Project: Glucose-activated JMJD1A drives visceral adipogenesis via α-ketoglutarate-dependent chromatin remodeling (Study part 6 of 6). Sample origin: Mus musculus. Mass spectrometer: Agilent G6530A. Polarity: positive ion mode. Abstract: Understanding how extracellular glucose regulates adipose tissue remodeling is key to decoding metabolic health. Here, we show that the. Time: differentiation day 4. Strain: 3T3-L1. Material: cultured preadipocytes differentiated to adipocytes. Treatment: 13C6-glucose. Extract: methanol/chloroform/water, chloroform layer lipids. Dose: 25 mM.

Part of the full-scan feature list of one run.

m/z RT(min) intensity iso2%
405.007 0.38 6.0e3 -
204.086 0.39 1.3e4 -
186.075 0.39 6.4e3 -
138.054 0.39 3.7e3 -
144.066 0.39 2.7e3 -
168.065 0.39 1.8e3 -
210.108 0.39 1.6e3 -
608.086 0.39 1.4e3 -
666.128 0.40 1.3e3 -
247.056 0.41 1.7e3 -
308.092 0.42 1.7e5 4
664.112 0.42 6.0e3 -
179.048 0.42 3.8e3 -
348.071 0.42 3.7e3 -
219.098 0.42 2.7e3 -
335.074 0.42 2.6e3 -
189.086 0.42 2.4e3 -
220.118 0.43 6.6e4 -
196.063 0.43 5.3e4 -
134.046 0.43 9.8e3 -
202.107 0.43 1.6e3 -
342.132 0.44 1.0e5 -
258.112 0.44 5.5e4 -
327.134 0.44 1.0e4 -
503.146 0.44 4.9e3 -
135.065 0.44 3.0e3 -
328.129 0.44 1.6e3 -
147.077 0.46 1.2e6 -
130.052 0.46 7.4e5 -
132.079 0.46 6.9e5 -
149.083 0.46 3.5e4 -
131.053 0.46 2.8e4 -
162.112 0.46 2.3e4 -
133.075 0.46 2.2e4 -
116.073 0.46 1.9e4 -
101.070 0.46 1.7e4 -
102.056 0.46 1.1e4 -
182.049 0.46 1.1e4 -
120.066 0.46 1.0e4 -
110.027 0.46 7.5e3 -
117.056 0.46 5.8e3 -
106.051 0.46 4.1e3 -
332.147 0.46 2.9e3 -
229.118 0.46 2.1e3 -
183.088 0.47 5.6e5 1
165.076 0.47 2.9e5 1
129.056 0.47 1.5e5 -
111.045 0.47 4.8e4 -
118.087 0.47 2.2e4 -
126.021 0.47 2.0e4 5
200.113 0.47 1.3e4 -
234.019 0.47 1.0e4 -
182.078 0.47 7.1e3 -
395.132 0.47 3.9e3 -
146.118 0.47 3.4e3 -
103.041 0.47 3.3e3 -
114.065 0.47 3.3e3 -
204.123 0.47 3.3e3 -
411.107 0.47 2.5e3 -
206.129 0.47 2.1e3 -
100.047 0.47 2.0e3 -
205.069 0.48 2.6e6 1
169.060 0.48 2.7e4 -
185.032 0.48 1.0e4 -
154.059 0.48 8.6e3 -
387.147 0.48 7.1e3 -
280.092 0.48 4.0e3 -
218.138 0.48 3.9e3 -
151.049 0.48 3.6e3 -
170.031 0.49 1.1e4 -
296.066 0.49 9.1e3 8
221.044 0.50 1.1e6 5
156.043 0.50 3.3e3 -
222.989 0.50 2.4e3 -
200.069 0.50 1.3e3 -
104.108 0.51 8.9e3 -
243.022 0.51 1.4e3 -
122.923 0.52 2.0e3 -
137.072 0.53 1.8e5 -
170.031 0.59 2.4e3 -
166.087 0.60 7.9e3 -
449.062 0.60 3.6e3 17
195.122 0.60 2.2e3 -
160.134 0.60 2.0e3 -
120.081 0.61 5.5e3 -
188.070 0.61 2.0e3 -
250.111 0.62 2.4e4 -
233.082 0.62 1.5e4 -
308.996 0.62 3.3e3 -
271.040 0.62 3.1e3 -
579.026 0.62 1.9e3 -
298.095 0.64 3.4e3 -
175.118 0.65 1.0e4 -
156.075 0.68 2.6e3 -
135.102 0.68 1.4e3 -
410.110 0.69 3.9e3 -
147.113 0.69 1.8e3 -
411.108 0.71 2.1e4 9
132.077 0.71 4.2e3 -
601.170 0.75 2.5e3 -
399.144 0.89 1.5e3 -
247.038 0.91 1.3e3 -
224.128 0.93 4.4e3 -
394.136 0.94 1.3e3 -
147.073 0.96 5.7e3 -
395.132 0.96 5.5e3 -
130.051 0.96 3.8e3 -
130.160 0.96 2.2e3 -
419.084 1.03 1.3e3 -
147.070 1.17 2.6e3 -
373.150 1.44 1.6e3 -
387.134 1.48 1.6e3 -
207.160 1.56 2.0e3 -
251.186 1.70 2.4e4 -
268.211 1.72 6.8e3 -
171.149 2.06 3.6e3 -
223.064 2.24 6.3e3 -
224.061 2.24 1.3e3 -
194.118 2.35 1.7e3 -
279.159 2.63 1.3e3 -
625.276 2.89 6.6e3 5
177.054 2.97 1.5e3 -
149.023 2.97 1.4e3 -
338.341 3.09 1.5e3 -
279.159 3.12 1.3e3 -
225.194 3.21 1.3e3 -
249.204 3.42 2.4e3 -
393.286 3.58 1.8e5 2
376.261 3.58 2.9e4 2
421.316 3.58 4.2e3 4
625.275 3.69 8.0e3 -
279.159 3.72 1.3e3 -
248.164 3.78 1.6e3 -
639.289 3.87 1.5e4 6
609.286 3.88 5.9e5 3
1253.525 3.88 4.7e3 53
607.264 3.88 1.4e3 -
635.295 3.97 1.7e3 9
279.159 4.07 1.4e3 -
415.211 4.13 5.9e3 5
432.238 4.13 1.6e3 12
119.087 4.13 1.4e3 -
579.270 4.18 3.8e3 5
639.288 4.51 1.7e4 6
327.077 4.68 2.0e3 -
129.101 4.83 1.5e3 -
163.076 4.98 6.6e4 -
343.153 4.98 1.3e4 3
105.034 4.98 3.7e3 -
360.179 4.99 2.0e3 -
388.212 4.99 1.3e3 -
330.209 5.03 2.1e3 8
244.263 5.21 1.3e3 -
247.226 5.32 1.4e3 -
301.216 5.39 1.6e3 -
149.023 5.40 9.6e3 -
279.158 5.40 7.8e3 3
205.085 5.40 3.4e3 -
288.288 5.43 4.5e3 -
174.041 5.43 2.0e3 -
344.225 5.48 1.8e3 -
468.307 5.51 3.8e3 8
361.221 5.51 1.9e3 -
494.325 5.59 2.6e4 4
339.289 5.67 1.3e3 -
494.326 5.76 2.7e4 4
497.333 5.76 1.3e3 -
452.277 5.86 4.9e3 -
482.322 5.97 5.5e3 -
514.377 6.01 1.7e3 -
492.364 6.02 2.1e3 -
434.272 6.04 2.4e3 -
403.237 6.05 3.2e5 2
329.160 6.05 8.6e4 2
361.219 6.05 1.2e4 3
273.097 6.05 9.1e3 -
448.291 6.05 6.7e3 3
185.082 6.05 6.6e3 -
157.013 6.05 5.3e3 -
129.020 6.05 5.2e3 -
139.003 6.05 5.0e3 -
259.154 6.05 4.4e3 -
213.075 6.05 4.4e3 -
217.035 6.05 4.0e3 -
269.139 6.05 2.9e3 -
425.213 6.05 2.6e3 6
111.009 6.05 1.7e3 -
476.283 6.05 1.6e3 -
361.223 6.06 1.1e4 3
470.350 6.06 1.9e3 -
199.170 6.12 1.0e4 -
111.117 6.12 6.0e3 -
287.220 6.12 5.1e3 -
304.246 6.12 3.3e3 6
129.101 6.19 1.3e3 -
496.340 6.22 9.4e3 -
400.340 6.24 1.3e3 -
315.174 6.27 2.7e3 -
117.069 6.27 1.4e3 -
496.342 6.39 4.3e5 2
